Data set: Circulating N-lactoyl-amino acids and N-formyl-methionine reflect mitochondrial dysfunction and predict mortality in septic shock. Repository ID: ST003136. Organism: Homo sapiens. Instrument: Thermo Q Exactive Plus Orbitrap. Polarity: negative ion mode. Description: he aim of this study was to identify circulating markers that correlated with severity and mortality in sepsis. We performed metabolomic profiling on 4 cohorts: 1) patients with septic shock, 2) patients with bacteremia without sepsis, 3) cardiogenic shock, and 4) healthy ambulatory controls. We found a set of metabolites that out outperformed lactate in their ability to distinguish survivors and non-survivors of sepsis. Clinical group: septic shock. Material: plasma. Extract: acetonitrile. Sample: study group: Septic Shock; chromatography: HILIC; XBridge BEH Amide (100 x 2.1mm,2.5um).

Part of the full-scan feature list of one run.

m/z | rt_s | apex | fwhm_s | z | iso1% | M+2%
331.192 | 90 | 2.2e5 | 6 | - | - | -
864.577 | 90 | 2.1e5 | 5 | 1 | 77 | -
312.255 | 90 | 1.9e5 | 5 | - | - | -
143.087 | 90 | 1.7e5 | 5 | - | - | -
119.050 | 90 | 1.7e5 | 6 | - | - | -
408.215 | 90 | 1.3e5 | 6 | - | - | -
298.120 | 90 | 1.2e5 | 13 | - | - | -
165.128 | 90 | 1.1e5 | 5 | - | - | -
269.140 | 90 | 8.8e4 | 5 | - | - | -
842.591 | 91 | 8.7e5 | 8 | 1 | 46 | -
226.801 | 91 | 7.3e5 | 6 | - | - | -
93.035 | 91 | 7.1e5 | 8 | - | - | -
366.204 | 91 | 6.1e5 | 5 | - | - | -
236.106 | 91 | 5.9e5 | 7 | - | - | -
445.333 | 91 | 5.8e5 | 9 | 1 | 34 | -
450.298 | 91 | 5.1e5 | 5 | - | - | -
364.188 | 91 | 4.6e5 | 5 | - | - | -
466.179 | 91 | 4.3e5 | 5 | - | - | -
368.281 | 91 | 2.9e5 | 5 | - | - | -
826.597 | 91 | 2.6e5 | 6 | 1 | 64 | -
823.562 | 91 | 2.5e5 | 5 | - | - | -
163.113 | 91 | 2.4e5 | 6 | - | - | -
282.208 | 91 | 2.4e5 | 8 | - | - | -
412.246 | 91 | 2.0e5 | 6 | - | - | -
309.171 | 91 | 2.0e5 | 7 | - | - | -
250.014 | 91 | 1.8e5 | 6 | - | - | -
220.147 | 91 | 1.6e5 | 5 | - | - | -
459.150 | 91 | 1.5e5 | 5 | - | - | -
173.072 | 91 | 1.4e5 | 7 | - | - | -
519.406 | 91 | 1.4e5 | 12 | - | - | -
231.076 | 92 | 8.2e5 | 6 | - | - | -
127.028 | 92 | 4.8e5 | 6 | - | - | -
163.077 | 92 | 4.5e5 | 8 | - | - | -
203.108 | 92 | 3.5e5 | 6 | - | - | -
287.223 | 92 | 3.5e5 | 10 | - | - | -
127.897 | 92 | 3.0e5 | 8 | - | - | -
96.033 | 92 | 2.9e5 | 6 | - | - | -
191.108 | 92 | 2.8e5 | 9 | - | - | -
595.495 | 92 | 2.7e5 | 9 | 1 | 40 | -
151.053 | 92 | 2.5e5 | 5 | - | - | -
207.103 | 92 | 2.4e5 | 6 | - | - | -
147.118 | 92 | 2.4e5 | 7 | - | - | -
149.048 | 92 | 2.0e5 | 6 | - | - | -
229.181 | 92 | 1.6e5 | 12 | - | - | -
748.529 | 92 | 1.5e5 | 5 | - | - | -
418.188 | 92 | 1.4e5 | 5 | - | - | -
315.099 | 92 | 1.1e5 | 8 | - | - | -
844.607 | 93 | 8.9e5 | 9 | 1 | 56 | 18
489.323 | 93 | 8.9e5 | 6 | 1 | 31 | -
328.188 | 93 | 7.6e5 | 6 | - | - | -
107.038 | 93 | 6.8e5 | 6 | - | - | -
181.124 | 93 | 4.2e5 | 6 | - | - | -
600.366 | 93 | 3.9e5 | 5 | - | - | -
84.009 | 93 | 3.4e5 | 8 | - | - | -
206.034 | 93 | 2.5e5 | 6 | - | - | -
171.055 | 93 | 2.1e5 | 8 | - | - | -
155.071 | 93 | 2.1e5 | 9 | - | - | -
299.150 | 93 | 2.1e5 | 7 | - | - | -
369.244 | 93 | 2.1e5 | 5 | - | - | -
594.482 | 93 | 1.7e5 | 9 | - | - | -
591.464 | 93 | 1.6e5 | 8 | - | - | -
191.046 | 93 | 1.4e5 | 8 | - | - | -
377.161 | 93 | 1.4e5 | 8 | - | - | -
814.561 | 93 | 1.1e5 | 7 | - | - | -
90.734 | 93 | 8.5e4 | 5 | - | - | -
790.561 | 94 | 7.7e5 | 7 | 1 | 54 | -
529.332 | 94 | 4.2e5 | 3 | - | - | -
338.173 | 94 | 3.6e5 | 5 | - | - | -
540.337 | 94 | 3.5e5 | 5 | - | - | -
799.561 | 94 | 3.3e5 | 9 | 1 | 51 | -
385.169 | 94 | 2.8e5 | 7 | - | - | -
467.374 | 94 | 2.2e5 | 6 | - | - | -
472.307 | 94 | 2.1e5 | 7 | - | - | -
227.166 | 94 | 2.0e5 | 9 | - | - | -
517.390 | 94 | 1.9e5 | 10 | 1 | 50 | -
539.433 | 94 | 1.6e5 | 7 | - | - | -
491.375 | 94 | 1.3e5 | 10 | - | - | -
545.204 | 94 | 1.3e5 | 6 | - | - | -
773.546 | 94 | 1.3e5 | 6 | - | - | -
255.197 | 94 | 1.2e5 | 7 | - | - | -
742.540 | 94 | 7.8e4 | 6 | - | - | -
121.102 | 95 | 6.9e5 | 3 | - | - | -
315.254 | 95 | 6.0e5 | 5 | - | - | -
128.035 | 95 | 5.2e5 | 9 | - | - | -
384.214 | 95 | 3.4e5 | 3 | - | - | -
313.239 | 95 | 3.2e5 | 6 | - | - | -
801.577 | 95 | 3.0e5 | 8 | - | - | -
82.954 | 95 | 2.9e5 | 6 | - | - | -
455.248 | 95 | 2.5e5 | 5 | - | - | -
311.223 | 95 | 2.5e5 | 6 | - | - | -
538.321 | 95 | 2.3e5 | 5 | - | - | -
194.046 | 95 | 2.3e5 | 3 | - | - | -
489.359 | 95 | 2.0e5 | 7 | - | - | -
465.359 | 95 | 1.9e5 | 6 | - | - | -
120.046 | 95 | 1.8e5 | 3 | - | - | -
278.606 | 95 | 1.3e5 | 5 | - | - | -
84.951 | 95 | 1.2e5 | 5 | - | - | -
533.385 | 95 | 9.8e4 | 5 | - | - | -
267.091 | 95 | 9.8e4 | 6 | - | - | -
295.807 | 95 | 7.8e4 | 37 | - | - | -
453.177 | 97 | 9.2e5 | 3 | 1 | 31 | -
199.134 | 97 | 9.0e5 | 5 | - | - | -
229.058 | 97 | 7.7e5 | 3 | - | - | -
123.020 | 97 | 7.3e5 | 3 | - | - | -
431.317 | 97 | 7.0e5 | 5 | - | - | -
138.031 | 97 | 6.7e5 | 7 | - | - | -
562.252 | 97 | 6.6e5 | 3 | - | - | -
151.040 | 97 | 6.4e5 | 6 | - | - | -
761.582 | 97 | 5.9e5 | 5 | 1 | 42 | -
163.040 | 97 | 5.3e5 | 5 | - | - | -
95.025 | 97 | 5.1e5 | 10 | - | - | -
232.058 | 97 | 5.1e5 | 5 | - | - | -
98.025 | 97 | 4.8e5 | 7 | - | - | -
183.103 | 97 | 4.8e5 | 8 | - | - | -
155.046 | 97 | 4.5e5 | 3 | - | - | -
411.203 | 97 | 4.3e5 | 3 | - | - | -
173.118 | 97 | 3.8e5 | 8 | - | - | -
885.550 | 97 | 3.5e5 | 3 | 1 | 55 | -
463.344 | 97 | 3.3e5 | 6 | 1 | 37 | -
759.566 | 97 | 3.2e5 | 3 | 1 | 45 | -
535.400 | 97 | 2.9e5 | 6 | - | - | -
399.203 | 97 | 2.9e5 | 3 | - | - | -
531.300 | 97 | 2.8e5 | 5 | - | - | -
447.314 | 97 | 2.8e5 | 6 | - | - | -
234.077 | 97 | 2.5e5 | 3 | - | - | -
170.074 | 97 | 2.4e5 | 3 | - | - | -
285.207 | 97 | 2.3e5 | 6 | - | - | -
202.051 | 97 | 2.2e5 | 5 | - | - | -
403.322 | 97 | 2.2e5 | 3 | - | - | -
193.062 | 97 | 1.9e5 | 3 | - | - | -
169.066 | 97 | 1.9e5 | 5 | - | - | -
457.154 | 97 | 1.9e5 | 3 | - | - | -
255.114 | 97 | 1.9e5 | 19 | - | - | -
461.328 | 97 | 1.8e5 | 5 | - | - | -
733.551 | 97 | 1.7e5 | 5 | - | - | -
509.385 | 97 | 1.6e5 | 6 | - | - | -
224.971 | 97 | 1.5e5 | 7 | - | - | -
425.201 | 97 | 1.5e5 | 7 | - | - | -
315.127 | 97 | 1.5e5 | 3 | - | - | -
265.075 | 97 | 1.3e5 | 13 | - | - | -
158.037 | 97 | 1.2e5 | 3 | - | - | -
481.354 | 97 | 1.1e5 | 3 | - | - | -
161.061 | 97 | 1.1e5 | 3 | - | - | -
435.312 | 97 | 1.1e5 | 7 | - | - | -
356.264 | 97 | 1.0e5 | 3 | - | - | -
487.343 | 97 | 9.7e4 | 11 | - | - | -
300.120 | 98 | 6.8e5 | 6 | - | - | -
423.239 | 98 | 5.5e5 | 7 | - | - | -
439.168 | 98 | 4.0e5 | 6 | 1 | 17 | 40
577.375 | 98 | 3.9e5 | 7 | 1 | 44 | -
355.168 | 98 | 2.4e5 | 6 | - | - | -
328.232 | 98 | 2.1e5 | 5 | - | - | -
208.976 | 98 | 1.2e5 | 9 | - | - | -
329.234 | 98 | 9.9e4 | 7 | - | - | -
315.146 | 98 | 7.9e4 | 14 | - | - | -
363.218 | 98 | 7.1e4 | 7 | - | - | -
575.359 | 98 | 7.1e4 | 6 | - | - | -
130.974 | 99 | 7.4e5 | 9 | - | - | -
135.045 | 99 | 3.3e5 | 17 | - | - | -
211.059 | 99 | 2.0e5 | 15 | - | - | -
85.030 | 99 | 1.8e5 | 17 | - | - | -
509.312 | 99 | 1.2e5 | 6 | - | - | -
353.068 | 100 | 7.0e5 | 6 | - | - | -
177.040 | 100 | 6.1e5 | 11 | - | - | -
297.125 | 100 | 4.8e5 | 7 | 1 | 12 | -
582.379 | 100 | 4.1e5 | 5 | 1 | 32 | -
253.135 | 100 | 3.4e5 | 8 | 1 | 19 | -
210.093 | 100 | 2.5e5 | 4 | - | - | -
249.048 | 100 | 2.4e5 | 8 | - | - | -
164.035 | 100 | 2.3e5 | 6 | - | - | -
397.223 | 100 | 2.3e5 | 5 | - | - | -
202.087 | 100 | 1.9e5 | 4 | - | - | -
309.078 | 100 | 1.7e5 | 5 | - | - | -
537.250 | 100 | 1.1e5 | 7 | - | - | -
247.083 | 100 | 1.0e5 | 5 | - | - | -
200.093 | 100 | 7.3e4 | 7 | - | - | -
281.101 | 100 | 4.2e4 | 11 | - | - | -
580.362 | 101 | 9.0e5 | 5 | 1 | 33 | -
381.156 | 101 | 4.4e5 | 5 | - | - | -
387.254 | 101 | 1.8e5 | 4 | - | - | -
372.073 | 101 | 1.6e5 | 13 | - | - | -
447.276 | 101 | 1.5e5 | 4 | - | - | -
510.254 | 101 | 1.3e5 | 5 | - | - | -
109.041 | 101 | 9.0e4 | 58 | - | - | -
150.002 | 101 | 4.8e4 | 26 | - | - | -
128.072 | 101 | 3.8e4 | 17 | - | - | -
847.625 | 101 | 3.4e4 | 12 | - | - | -
300.200 | 102 | 4.0e5 | 5 | - | - | -
578.347 | 102 | 3.7e5 | 5 | 1 | 29 | -
537.331 | 102 | 3.0e5 | 5 | - | - | -
370.135 | 102 | 2.4e5 | 5 | - | - | -
480.309 | 102 | 1.9e5 | 5 | - | - | -
557.319 | 102 | 1.7e5 | 5 | 1 | 35 | -
508.292 | 102 | 1.3e5 | 8 | - | - | -
821.567 | 102 | 7.0e4 | 8 | 1 | 57 | -
819.552 | 102 | 4.8e4 | 8 | - | - | -
138.056 | 102 | 3.9e4 | 23 | - | - | -
163.025 | 102 | 3.8e4 | 7 | - | - | -
424.198 | 102 | 3.7e4 | 5 | - | - | -
233.013 | 102 | 3.1e4 | 10 | - | - | -
